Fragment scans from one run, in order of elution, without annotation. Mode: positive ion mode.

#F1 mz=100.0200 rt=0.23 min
mz,INTENSITY (%)
56.965,4
58.954,4
58.998,92
59.941,6
59.999,6
77.008,73
78.009,4
82.014,100
83.014,4
95.019,13

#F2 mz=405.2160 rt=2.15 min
mz,INTENSITY (%)
84.081,37
132.084,100
405.220,11

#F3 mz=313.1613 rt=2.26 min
mz,INTENSITY (%)
70.065,6
84.081,10
86.097,10
188.072,8
313.162,100

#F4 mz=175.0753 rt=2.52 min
mz,INTENSITY (%)
51.021,3
60.056,4
70.066,8
105.070,7
119.086,11
125.003,8
129.070,9
133.065,8
146.060,9
147.081,10
151.938,6
160.052,6
175.075,100

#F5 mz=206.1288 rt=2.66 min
mz,INTENSITY (%)
91.055,9
116.053,11
133.101,8
143.087,8
146.060,16
147.080,8
161.096,12
175.039,9
189.091,8
206.130,100

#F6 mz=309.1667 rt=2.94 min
mz,INTENSITY (%)
81.070,1
84.081,2
107.049,2
132.939,1
150.054,1
177.054,1
309.166,100

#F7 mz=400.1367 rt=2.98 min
mz,INTENSITY (%)
55.060,4
70.065,9
72.081,8
84.081,7
120.080,6
160.178,5
185.036,5
400.136,100

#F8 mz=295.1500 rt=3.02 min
mz,INTENSITY (%)
54.997,5
60.024,5
84.081,12
295.148,100

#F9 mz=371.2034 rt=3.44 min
mz,INTENSITY (%)
81.979,8
128.094,7
264.263,8
371.202,100

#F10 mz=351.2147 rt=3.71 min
mz,INTENSITY (%)
96.893,6
123.081,6
201.096,6
260.911,6
351.212,100

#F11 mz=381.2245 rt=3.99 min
mz,INTENSITY (%)
59.050,5
60.045,4
72.081,7
84.916,5
105.070,5
125.062,6
135.080,6
161.096,6
201.200,6
221.790,5
264.166,5
308.895,5
381.222,100

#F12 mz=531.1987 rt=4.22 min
mz,INTENSITY (%)
59.037,5
142.938,100
411.249,11
422.851,6
507.462,7
531.198,14

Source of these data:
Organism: Mus musculus
Instrument: Q Exactive
Study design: Fecal metabolomics of male C57BL/6N mice in a sleep deprivation and social defeat stress study, sampled at four time points (surgery, pre-sleep deprivation, post-stress, necropsy). Mice received either MV or BBS treatment, and control groups include ad libitum sleep and home cage animals.
Method: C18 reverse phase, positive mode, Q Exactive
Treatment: BBS (control)
Sleep: sleep deprivation
Latitude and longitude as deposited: 42.06 N, 87.67 W
Time: post stress
Material: stool
Extract: methanol-water (1:1)
Strain: C57BL/6N
Data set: ONR Primary - Stool
